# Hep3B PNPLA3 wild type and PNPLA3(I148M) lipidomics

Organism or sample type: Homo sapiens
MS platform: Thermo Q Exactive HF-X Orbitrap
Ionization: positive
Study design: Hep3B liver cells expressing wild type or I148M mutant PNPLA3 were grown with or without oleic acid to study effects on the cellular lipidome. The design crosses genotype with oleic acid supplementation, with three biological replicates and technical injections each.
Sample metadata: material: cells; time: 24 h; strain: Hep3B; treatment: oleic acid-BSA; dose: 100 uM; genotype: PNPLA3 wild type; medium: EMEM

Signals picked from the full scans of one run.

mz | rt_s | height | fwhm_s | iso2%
947.9109 | 1041 | 5.6e6 | 6 | 23
802.6310 | 1041 | 3.6e6 | 6 | -
703.5680 | 1041 | 1.1e6 | 8 | -
725.6092 | 1041 | 8.6e5 | 99 | -
822.5526 | 1041 | 6.7e5 | 8 | -
808.9329 | 1041 | 6.4e5 | 9 | -
696.5923 | 1041 | 6.2e5 | 5 | -
668.6549 | 1041 | 5.9e5 | 5 | -
920.7094 | 1041 | 5.5e5 | 14 | -
852.6841 | 1042 | 2.6e6 | 19 | 17
369.3513 | 1042 | 1.7e6 | 8 | -
701.5480 | 1042 | 8.8e5 | 5 | -
1164.8337 | 1043 | 1.0e6 | 7 | -
815.7895 | 1043 | 9.7e5 | 14 | -
642.6158 | 1043 | 5.8e5 | 4 | -
620.6333 | 1044 | 3.4e6 | 5 | 9
680.6663 | 1046 | 2.3e6 | 6 | -
269.2262 | 1047 | 4.3e6 | 9 | -
1128.3150 | 1047 | 1.7e6 | 4 | -
828.6455 | 1047 | 7.6e5 | 6 | -
624.6278 | 1047 | 6.2e5 | 4 | -
878.6989 | 1047 | 6.1e5 | 33 | -
668.6179 | 1048 | 2.9e6 | 6 | -
818.6623 | 1048 | 9.2e5 | 23 | -
1325.1958 | 1048 | 5.7e5 | 6 | -
694.6342 | 1049 | 7.8e6 | 4 | 11
1283.1576 | 1049 | 6.9e6 | 6 | 44
699.5886 | 1049 | 5.6e6 | 4 | -
1310.1678 | 1049 | 2.1e6 | 7 | 57
673.5740 | 1049 | 2.1e6 | 6 | -
715.5632 | 1049 | 1.8e6 | 4 | 22
1288.1125 | 1049 | 1.7e6 | 7 | 46
395.3519 | 1049 | 1.6e6 | 5 | -
689.5489 | 1049 | 5.7e5 | 4 | -
1246.1622 | 1050 | 2.7e6 | 5 | 37
339.2892 | 1050 | 1.3e6 | 4 | -
659.5961 | 1050 | 1.1e6 | 4 | -
600.6082 | 1050 | 8.9e5 | 5 | -
840.6782 | 1050 | 7.9e5 | 5 | -
834.7176 | 1051 | 1.3e6 | 5 | -
861.7344 | 1051 | 8.7e5 | 6 | -
720.6511 | 1051 | 6.9e5 | 6 | -
865.6887 | 1052 | 8.8e5 | 7 | -
860.7337 | 1052 | 8.6e5 | 8 | -
383.3307 | 1052 | 5.4e5 | 5 | -
724.6595 | 1053 | 9.6e5 | 5 | -
891.7042 | 1053 | 7.0e5 | 5 | -
887.7475 | 1053 | 6.9e5 | 7 | -
886.7487 | 1053 | 5.5e5 | 8 | -
902.8174 | 1054 | 9.3e5 | 5 | -
995.9105 | 1054 | 6.5e5 | 5 | -
634.6497 | 1055 | 6.9e6 | 5 | 12
656.6316 | 1055 | 1.5e6 | 5 | -
810.7182 | 1055 | 9.1e5 | 5 | -
678.6878 | 1056 | 1.1e6 | 4 | -
647.5585 | 1056 | 9.0e5 | 6 | -
271.1514 | 1056 | 1.3e6 | 143 | -
642.6032 | 1056 | 5.5e5 | 7 | -
822.6735 | 1057 | 2.4e6 | 32 | -
673.5743 | 1057 | 1.5e6 | 4 | -
662.6445 | 1057 | 9.1e5 | 5 | -
644.6342 | 1057 | 8.7e5 | 4 | -
816.6509 | 1058 | 6.3e5 | 7 | -
854.6584 | 1058 | 5.3e5 | 7 | -
676.6602 | 1061 | 3.9e6 | 6 | 11
698.6424 | 1061 | 3.2e6 | 7 | 15
658.6494 | 1061 | 2.7e6 | 6 | 23
823.6768 | 1061 | 1.3e6 | 35 | -
720.6968 | 1061 | 7.0e5 | 6 | -
608.6340 | 1063 | 5.5e6 | 5 | 10
630.6161 | 1063 | 1.2e6 | 5 | -
652.6733 | 1063 | 5.5e5 | 5 | -
603.5343 | 1070 | 1.7e6 | 7 | 11
1030.8051 | 1070 | 1.4e6 | 9 | 26
339.2892 | 1070 | 6.8e5 | 8 | -
1056.8204 | 1070 | 5.1e6 | 6 | 25
1061.7754 | 1070 | 6.4e5 | 6 | 19
1204.3339 | 1072 | 1.2e6 | 6 | 49
1202.3339 | 1072 | 1.1e6 | 6 | -
577.5189 | 1072 | 1.0e6 | 12 | -
856.6781 | 1072 | 9.9e5 | 6 | -
694.6818 | 1073 | 6.5e6 | 6 | 11
836.7334 | 1073 | 3.0e6 | 6 | 26
862.7491 | 1073 | 2.9e6 | 7 | -
688.6009 | 1073 | 2.3e6 | 6 | 17
614.6233 | 1073 | 1.9e6 | 4 | -
1322.2645 | 1073 | 1.9e6 | 4 | 48
656.6297 | 1073 | 1.7e6 | 6 | -
678.6875 | 1073 | 1.4e6 | 6 | -
867.7046 | 1073 | 1.3e6 | 9 | -
1300.2821 | 1073 | 1.1e6 | 4 | 38
912.7647 | 1073 | 7.6e5 | 6 | -
829.7168 | 1074 | 3.3e6 | 26 | 17
841.6840 | 1074 | 1.1e6 | 6 | -
264.2683 | 1074 | 7.3e5 | 4 | -
383.3307 | 1074 | 7.2e5 | 6 | -
886.7500 | 1075 | 6.1e5 | 12 | -
808.7022 | 1077 | 9.1e5 | 4 | -
834.7195 | 1078 | 7.9e5 | 6 | -
735.5695 | 1079 | 1.1e6 | 7 | 23
762.6600 | 1080 | 7.4e5 | 11 | -
721.5801 | 1080 | 7.4e5 | 7 | -
830.6632 | 1084 | 6.0e6 | 6 | 16
676.6604 | 1085 | 5.5e5 | 6 | -
995.9111 | 1087 | 1.3e6 | 7 | 29
939.7835 | 1087 | 7.1e5 | 9 | -
912.7651 | 1087 | 7.0e5 | 8 | -
943.7369 | 1087 | 5.7e5 | 7 | -
914.7238 | 1089 | 5.4e5 | 7 | -
795.6283 | 1090 | 5.5e6 | 5 | 19
839.6635 | 1090 | 3.3e6 | 6 | 18
817.6099 | 1090 | 3.2e6 | 5 | 15
622.6497 | 1090 | 1.6e6 | 5 | -
833.5840 | 1090 | 1.0e6 | 6 | -
796.6985 | 1090 | 7.4e5 | 6 | -
711.5687 | 1091 | 1.3e6 | 8 | 13
868.6752 | 1091 | 7.1e5 | 6 | -
855.7435 | 1092 | 9.1e5 | 6 | -
652.6602 | 1092 | 8.2e5 | 6 | -
217.1046 | 1092 | 8.1e5 | 79 | -
890.7801 | 1093 | 6.8e6 | 6 | -
864.7647 | 1093 | 6.0e6 | 6 | -
895.7359 | 1093 | 3.6e6 | 6 | -
869.7203 | 1093 | 3.4e6 | 6 | -
1388.9595 | 1093 | 3.0e6 | 11 | 37
940.7387 | 1093 | 2.1e6 | 6 | 27
917.7929 | 1093 | 2.0e6 | 6 | -
573.4874 | 1093 | 9.3e5 | 6 | -
911.7083 | 1093 | 8.2e5 | 6 | -
1438.9749 | 1093 | 7.5e5 | 12 | -
885.6942 | 1093 | 7.1e5 | 5 | -
838.7491 | 1094 | 2.3e6 | 5 | -
843.7020 | 1094 | 1.2e6 | 5 | -
384.3254 | 1094 | 7.8e5 | 173 | -
1276.3534 | 1094 | 7.0e5 | 5 | -
1371.9323 | 1094 | 5.5e5 | 10 | 49
864.7084 | 1095 | 1.7e6 | 7 | 22
789.6792 | 1095 | 1.3e6 | 10 | -
793.6323 | 1095 | 6.5e5 | 7 | -
762.6599 | 1097 | 6.8e5 | 7 | -
788.6758 | 1097 | 2.1e6 | 10 | -
964.7960 | 1097 | 1.6e6 | 5 | -
940.7959 | 1097 | 1.4e6 | 12 | -
945.7506 | 1097 | 7.5e5 | 11 | -
970.7560 | 1097 | 6.5e5 | 5 | -
969.7533 | 1097 | 6.3e5 | 6 | -
938.7805 | 1098 | 1.7e6 | 6 | -
943.7366 | 1098 | 8.9e5 | 5 | -
664.6613 | 1099 | 2.1e6 | 5 | -
1464.9902 | 1099 | 1.9e6 | 10 | -
888.7645 | 1099 | 1.6e6 | 8 | -
1397.9485 | 1099 | 1.4e6 | 9 | 46
1419.9267 | 1099 | 9.5e5 | 8 | 48
696.6501 | 1100 | 2.8e6 | 5 | 15
646.6500 | 1100 | 1.5e6 | 6 | 25
661.6126 | 1100 | 6.2e5 | 5 | -
727.6204 | 1101 | 4.0e6 | 6 | -
687.6298 | 1101 | 2.7e6 | 26 | 13
423.3829 | 1101 | 2.3e6 | 6 | -
339.2891 | 1101 | 1.5e6 | 5 | -
712.6446 | 1101 | 1.5e6 | 7 | -
313.2736 | 1101 | 7.1e5 | 6 | -
652.6601 | 1102 | 1.4e6 | 5 | -
738.6604 | 1103 | 6.0e6 | 10 | 14
493.4247 | 1103 | 6.6e5 | 9 | -
866.7796 | 1104 | 5.9e6 | 4 | 20
871.7355 | 1104 | 3.2e6 | 6 | -
890.7229 | 1104 | 2.3e6 | 6 | -
894.7991 | 1104 | 2.1e6 | 6 | -
575.5031 | 1104 | 2.0e6 | 6 | -
577.5186 | 1104 | 1.9e6 | 17 | -
549.4874 | 1104 | 1.8e6 | 6 | -
940.7394 | 1104 | 1.3e6 | 4 | -
743.6174 | 1104 | 1.3e6 | 9 | 16
898.7586 | 1104 | 1.0e6 | 5 | -
934.8038 | 1104 | 1.0e6 | 10 | 30
887.7083 | 1104 | 7.0e5 | 5 | -
895.6793 | 1104 | 5.7e5 | 6 | -
769.6311 | 1105 | 2.3e6 | 17 | 14
1423.9631 | 1105 | 1.7e6 | 10 | 44
766.6823 | 1105 | 1.6e6 | 17 | -
1445.9409 | 1105 | 1.1e6 | 10 | 62
883.7752 | 1105 | 9.1e5 | 4 | -
864.7079 | 1105 | 8.8e5 | 6 | -
916.7384 | 1106 | 1.9e6 | 6 | 23
687.5711 | 1106 | 8.4e5 | 7 | -
662.6811 | 1106 | 7.7e5 | 5 | -
1084.8512 | 1106 | 7.2e5 | 6 | -
908.7884 | 1106 | 7.1e5 | 11 | -
840.7628 | 1106 | 6.7e5 | 4 | -
369.3513 | 1107 | 1.9e6 | 11 | -
785.6063 | 1107 | 7.2e5 | 16 | -
966.7540 | 1107 | 4.3e6 | 4 | 24
971.7097 | 1107 | 8.1e5 | 5 | -
1058.8357 | 1108 | 2.3e6 | 6 | 28
1491.0058 | 1108 | 1.5e6 | 14 | -
898.7230 | 1108 | 1.4e6 | 16 | -
605.5499 | 1108 | 9.0e5 | 7 | -
1402.9757 | 1109 | 1.2e6 | 8 | 38
846.6656 | 1109 | 6.9e5 | 7 | -
